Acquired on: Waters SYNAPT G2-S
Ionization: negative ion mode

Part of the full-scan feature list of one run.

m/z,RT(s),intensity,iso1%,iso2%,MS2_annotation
254.981,46,6.3e4,-,-,C6H7O9S-
175.025,46,1.1e4,-,-,
191.020,51,7.8e5,-,-,
111.009,51,4.2e5,-,-,
167.021,51,1.7e5,-,-,
173.009,51,4.7e4,9,-,
129.019,51,4.4e4,6,-,
124.991,51,2.0e4,-,-,
193.024,51,8.2e3,-,-,
147.030,51,7.5e3,-,-,
205.035,51,7.1e3,-,-,
355.034,51,6.6e3,-,-,
125.024,51,6.3e3,-,-,
130.999,51,5.8e3,-,-,
154.999,51,4.6e3,-,-,
383.118,51,4.0e3,-,-,
133.051,51,4.0e3,-,-,
268.996,51,3.8e3,-,-,
113.025,51,3.2e3,-,-,
154.062,51,1.9e3,-,-,
174.041,51,1.8e3,-,-,
141.019,51,1.6e3,-,-,
119.035,51,1.6e3,-,-,
216.909,54,3.5e4,-,-,
286.969,54,9.5e3,-,-,
456.808,54,3.8e3,-,-,
194.960,54,2.6e3,-,-,
243.062,54,2.0e3,-,-,
247.839,54,1.5e3,-,-,
227.997,59,2.5e4,-,-,C8H6NO5S-
405.027,59,2.2e4,-,-,
310.969,59,1.9e4,7,5,
435.957,59,5.4e3,-,-,
430.918,59,4.6e3,-,-,
381.029,59,3.4e3,-,-,
452.900,59,3.0e3,-,-,
457.939,59,2.6e3,-,-,
363.880,59,2.4e3,-,-,
348.924,59,2.2e3,-,-,
341.899,59,2.2e3,-,-,
258.991,59,2.2e3,-,-,
347.946,59,1.9e3,-,-,
148.040,59,1.7e3,-,-,
332.951,63,1.1e4,-,-,
427.009,63,6.8e3,-,-,
220.976,63,2.2e3,-,-,
199.941,63,1.5e3,-,-,
128.035,66,5.2e3,-,-,
387.016,66,2.4e3,-,-,
195.033,66,2.1e3,-,-,
222.991,71,2.4e4,-,-,
218.996,71,2.0e4,6,-,
189.040,71,9.6e3,-,-,
221.066,71,9.1e3,-,-,
302.051,71,3.2e3,-,-,
240.050,71,2.7e3,-,-,
342.043,71,2.6e3,-,-,
381.048,71,2.3e3,-,-,
301.055,71,2.1e3,-,-,
343.066,71,1.6e3,20,-,
260.023,74,6.0e4,-,-,
282.004,74,1.9e4,-,-,
147.030,74,5.1e3,-,-,
214.017,74,3.8e3,-,-,
379.970,74,1.8e3,-,-,
127.051,74,1.8e3,-,-,
180.066,74,1.6e3,-,-,
225.063,79,5.5e4,8,-,C8H9N4O4-
197.068,79,3.7e4,9,-,
192.981,79,2.9e4,-,-,
263.023,79,4.7e3,-,-,
154.062,79,4.5e3,-,-,
191.002,79,2.7e3,-,-,
216.033,82,1.4e4,-,-,C8H10NO4S-
188.986,82,4.0e3,-,-,
258.044,82,2.5e3,-,-,
205.035,82,2.3e3,-,-,
161.045,82,2.2e3,-,-,
188.002,87,2.1e4,8,3,C6H6NO4S-
324.071,87,9.6e3,18,-,
232.028,87,6.4e3,-,-,C8H10NO5S-
243.991,87,4.1e3,-,-,
108.045,87,1.7e3,-,-,
138.056,91,9.6e3,-,-,
144.066,91,5.5e3,-,-,
197.045,91,5.5e3,-,-,
202.018,91,2.2e3,-,-,
142.050,91,1.9e3,-,-,
355.088,91,1.5e3,-,-,
317.050,91,1.4e3,-,-,
204.980,94,8.3e3,-,-,
319.066,94,8.2e3,15,-,
215.103,94,7.7e3,-,-,
164.071,94,2.5e3,-,-,
181.036,99,1.7e5,-,-,
383.117,99,7.8e3,18,-,
219.076,99,2.9e3,-,-,
310.115,99,1.7e3,-,-,
399.076,99,1.5e3,-,-,
138.030,102,9.5e3,-,-,
385.060,102,9.4e3,-,-,
315.071,102,2.8e3,-,-,
283.067,102,2.1e3,-,-,
165.041,107,1.6e5,6,-,C6H5N4O2-
197.067,107,4.8e4,-,-,
147.066,107,6.0e3,-,-,
385.075,107,1.7e3,-,-,
141.019,107,1.6e3,-,-,
353.106,107,1.6e3,-,-,
227.997,110,7.3e4,8,-,
211.083,110,3.4e4,-,-,
177.022,110,2.3e4,-,-,
220.976,110,6.1e3,-,-,
301.055,110,4.2e3,-,-,
245.114,110,3.3e3,-,-,
262.074,110,2.0e3,-,-,
164.035,110,1.5e3,-,-,
195.053,115,7.3e5,-,-,C7H7N4O3-
274.002,115,1.6e5,-,-,
279.098,115,5.7e4,-,-,C13H15N2O5-
303.072,115,5.4e4,-,-,
180.029,115,5.1e4,-,-,
161.045,115,1.5e4,-,-,
365.017,115,9.6e3,-,-,
145.062,115,9.2e3,-,-,
357.081,115,8.9e3,-,-,
249.007,115,7.9e3,-,-,
277.038,115,6.4e3,-,-,
148.041,115,6.2e3,-,-,
329.087,115,4.4e3,-,-,
307.048,115,3.3e3,-,-,
131.036,115,2.4e3,-,-,
379.063,115,1.7e3,-,-,
278.069,115,1.7e3,-,-,
293.033,115,1.5e3,-,-,
324.072,119,9.2e4,-,-,C14H14NO8-
246.992,119,8.0e4,-,-,
218.997,119,7.8e4,-,-,
343.067,119,3.0e4,-,-,
167.035,119,2.6e4,-,-,
232.976,119,1.6e4,9,-,
175.025,119,1.4e4,-,-,
137.024,119,1.3e4,-,-,
113.024,119,1.2e4,-,-,
153.019,119,1.1e4,-,-,
125.025,119,1.0e4,-,-,
300.072,119,9.9e3,-,-,
258.008,119,8.2e3,-,-,
253.082,119,5.0e3,-,-,
365.048,119,3.6e3,-,-,
246.008,119,3.4e3,-,-,
233.103,119,2.8e3,-,-,
147.032,119,2.2e3,-,-,
335.043,119,2.2e3,-,-,
291.018,119,2.0e3,-,-,
355.066,119,1.9e3,-,-,
389.108,119,1.8e3,-,-,
194.046,122,2.8e5,-,-,C9H8NO4-
230.997,122,2.0e5,-,-,
375.130,122,1.1e5,15,-,
150.056,122,8.1e4,-,-,
233.013,122,6.7e4,-,-,
361.150,122,5.3e4,-,-,
151.040,122,4.4e4,-,-,
204.981,122,2.9e4,-,-,
211.061,122,2.6e4,-,-,
529.119,122,1.0e4,-,-,
427.123,122,1.0e4,20,-,
250.072,122,8.9e3,-,-,
145.050,122,8.4e3,-,-,
413.108,122,8.2e3,24,-,
227.104,122,8.0e3,-,-,
267.098,122,6.9e3,-,-,
193.035,122,6.3e3,-,-,
165.019,122,5.7e3,-,-,
111.009,122,5.6e3,-,-,
123.045,122,5.0e3,-,-,
224.056,122,5.0e3,-,-,
343.102,122,4.7e3,-,-,
415.123,122,4.6e3,-,-,
153.056,122,4.5e3,-,-,
324.118,122,3.8e3,-,-,
187.061,122,3.5e3,-,-,
217.017,122,3.1e3,-,-,
429.102,122,3.1e3,-,-,
359.097,122,2.9e3,-,-,
162.022,122,2.5e3,-,-,
443.120,122,2.2e3,-,-,
391.123,122,1.9e3,-,-,
373.078,122,1.7e3,-,-,
393.137,122,1.7e3,-,-,
333.028,122,1.5e3,-,-,
188.986,127,1.2e6,-,-,C6H5O5S-
121.030,127,2.2e5,-,-,
109.029,127,1.5e5,-,-,
303.017,127,1.2e5,-,-,
181.050,127,6.4e4,-,-,
543.134,127,2.8e4,24,7,
353.087,127,1.8e4,21,-,
191.056,127,1.7e4,-,-,
305.033,127,1.6e4,-,-,
415.159,127,8.9e3,-,-,
291.054,127,8.0e3,-,-,
209.043,127,5.3e3,-,-,
565.115,127,4.3e3,28,-,
433.043,127,4.2e3,-,-,
385.113,127,3.7e3,-,-,
355.102,127,3.3e3,-,-,
387.129,127,3.0e3,-,-,
368.098,127,2.5e3,-,-,
399.092,127,2.2e3,-,-,
347.097,127,2.1e3,-,-,
387.093,127,1.9e3,-,-,
319.048,127,1.9e3,-,-,
261.007,131,2.4e5,8,-,
273.007,131,5.1e4,-,-,C10H9O7S-
230.013,131,3.8e4,-,-,
193.050,131,1.8e4,-,-,
447.059,131,1.7e4,-,-,
317.032,131,1.2e4,-,-,
293.123,131,7.7e3,-,-,
303.143,131,7.5e3,-,-,
277.002,131,7.3e3,-,-,
199.097,131,5.6e3,-,-,
247.028,131,5.2e3,-,-,
401.144,131,3.5e3,-,-,
381.081,131,2.7e3,-,-,
149.061,131,2.6e3,-,-,
134.037,131,2.6e3,-,-,
417.175,131,2.5e3,-,-,
143.071,131,2.2e3,-,-,
405.175,131,2.1e3,-,-,
361.055,131,1.9e3,-,-,
411.093,131,1.9e3,-,-,
213.076,131,1.6e3,-,-,
369.082,136,1.5e5,-,-,
275.022,136,3.7e4,-,-,
258.991,136,2.1e4,13,-,
259.118,136,1.2e4,-,-,
341.087,136,8.7e3,-,-,
160.040,136,6.2e3,-,-,
179.035,136,5.8e3,-,-,
252.087,136,4.9e3,-,-,
272.023,136,3.7e3,-,-,
363.164,136,1.6e3,-,-,
281.100,136,1.6e3,-,-,
203.002,139,4.1e5,-,-,
245.012,139,2.7e5,-,-,
371.097,139,1.0e5,14,-,
242.996,139,4.4e4,-,-,
159.066,139,2.1e4,-,-,
270.991,139,1.5e4,-,-,
393.079,139,1.3e4,17,-,
165.055,139,9.0e3,-,-,
377.144,139,8.9e3,-,-,
327.071,139,7.7e3,15,-,
163.040,139,7.3e3,-,-,
195.066,139,6.4e3,-,-,
383.097,139,6.3e3,-,-,
399.128,139,5.2e3,-,-,
135.045,139,5.2e3,-,-,
383.043,139,4.2e3,-,-,
161.024,139,3.9e3,-,-,
511.107,139,2.5e3,-,-,
315.018,139,1.6e3,-,-,
360.138,139,1.6e3,-,-,
443.191,139,1.6e3,-,-,
212.002,144,3.6e6,8,4,
263.104,144,2.4e6,-,-,
145.062,144,6.1e5,-,-,
178.051,144,6.0e5,8,-,
134.061,144,1.3e5,-,-,
399.165,144,4.5e4,-,-,
391.033,144,3.0e4,-,-,
250.072,144,2.4e4,-,-,
128.035,144,1.2e4,-,-,
206.082,144,4.4e3,-,-,
248.095,144,3.7e3,-,-,
255.087,144,1.5e3,-,-,
241.119,148,4.2e5,-,-,C11H17N2O4-
287.023,148,4.0e5,-,-,
289.038,148,3.1e4,12,-,
207.066,148,2.3e4,-,-,
401.180,148,1.9e4,16,-,
173.045,148,1.8e4,-,-,
525.123,148,1.5e4,28,-,
373.113,148,6.2e3,23,-,
335.134,148,5.7e3,-,-,
243.124,148,5.1e3,-,-,
369.116,148,3.9e3,-,-,
299.022,148,1.6e3,-,-,
230.013,151,7.2e4,-,-,C8H8NO5S-
153.019,151,2.0e4,-,-,
415.032,151,1.8e4,18,-,
371.134,151,1.3e4,-,-,
357.118,151,3.6e3,-,-,
275.113,151,2.7e3,-,-,
395.096,151,2.6e3,-,-,
425.106,151,2.5e3,-,-,
261.043,151,2.0e3,-,-,
367.102,156,1.2e5,16,-,3-O-Feruloylquinic acid; C17H20O9 [M-H]-
259.027,156,1.7e4,-,-,
257.012,156,9.2e3,-,-,
181.050,156,8.2e3,-,-,
271.027,156,5.5e3,-,-,
389.084,156,5.2e3,-,-,
435.089,156,5.1e3,-,-,
137.060,156,4.6e3,-,-,
429.047,156,4.3e3,20,-,
337.090,156,2.3e3,-,-,
393.175,156,2.2e3,-,-,
335.076,156,2.0e3,-,-,
305.105,156,1.6e3,-,-,
221.045,156,1.5e3,-,-,
201.113,160,3.3e4,-,-,
237.074,160,8.2e3,-,-,
171.103,160,7.7e3,-,-,
343.138,160,6.6e3,-,-,
261.134,160,6.5e3,-,-,
299.076,160,4.0e3,-,-,
127.076,160,3.5e3,-,-,
225.113,160,3.1e3,-,-,
341.123,160,3.0e3,-,-,
301.038,160,2.7e3,-,-,
347.133,160,2.0e3,-,-,
283.116,160,1.9e3,-,-,
343.049,160,1.8e3,-,-,
261.074,160,1.7e3,-,-,
205.050,160,1.4e3,-,-,
345.154,164,3.0e5,14,-,C16H25O8-
203.001,164,2.3e5,-,-,C7H7O5S-
123.045,164,2.5e4,-,-,
413.141,164,1.8e4,-,-,
239.090,164,8.4e3,-,-,
469.130,164,5.8e3,-,-,
403.159,164,5.4e3,-,-,
245.048,164,3.9e3,-,-,
245.139,164,3.4e3,-,-,
307.139,164,3.4e3,-,-,
331.102,164,2.8e3,-,-,
349.149,164,2.4e3,-,-,
155.107,164,2.1e3,-,-,
525.232,164,1.9e3,-,-,
221.080,164,1.5e3,-,-,
215.092,168,1.3e4,11,-,
177.055,168,6.5e3,-,-,
359.134,168,6.0e3,-,-,
363.128,168,5.9e3,-,-,
333.117,168,3.8e3,-,-,
415.159,168,3.7e3,16,-,
329.032,168,3.2e3,-,-,
409.113,168,1.5e3,-,-,
350.087,173,1.3e5,-,-,
427.195,173,5.1e4,22,-,
193.035,173,4.9e4,-,-,
113.024,173,2.0e4,-,-,
192.066,173,1.3e4,-,-,
245.012,173,9.2e3,-,-,
429.209,173,7.6e3,14,-,
351.069,173,6.7e3,-,-,
297.006,173,2.7e3,-,-,
187.007,176,3.6e6,7,-,C7H7O4S-
107.050,176,2.1e5,6,-,
225.076,176,2.5e3,-,-,
273.007,180,2.6e4,-,-,
195.065,180,1.8e4,-,-,
193.050,180,6.6e3,8,-,
263.090,180,1.5e3,-,-,
345.117,180,1.5e3,-,-,
255.134,184,2.5e5,-,-,C12H19N2O4-
203.001,184,6.7e4,-,-,C7H7O5S-
145.062,184,6.2e4,-,-,
383.097,184,1.2e4,-,-,
123.045,184,9.6e3,-,-,
165.055,184,6.5e3,13,-,
579.040,184,4.3e3,-,-,
401.142,184,4.2e3,21,-,
447.221,184,3.2e3,-,-,
403.195,184,1.8e3,-,-,
343.048,184,1.7e3,-,-,
335.132,184,1.6e3,-,-,
185.082,188,1.9e4,-,-,C9H13O4-
283.027,188,1.6e4,-,-,
375.128,188,1.1e4,-,-,
237.074,188,7.9e3,-,-,
171.103,188,6.4e3,-,-,
397.110,188,4.5e3,16,-,
241.108,188,2.4e3,-,-,
439.123,188,2.3e3,34,-,
217.108,193,6.0e4,-,-,C10H17O5-
239.089,193,2.2e4,-,-,C10H16NaO5-
497.236,193,1.0e4,-,-,
421.170,193,4.5e3,-,-,
289.037,193,3.5e3,-,-,
199.097,193,3.3e3,-,-,
299.022,193,3.1e3,-,-,
445.169,193,2.7e3,-,-,
299.160,193,2.4e3,-,-,
397.150,193,2.3e3,-,-,
206.082,193,2.2e3,-,-,
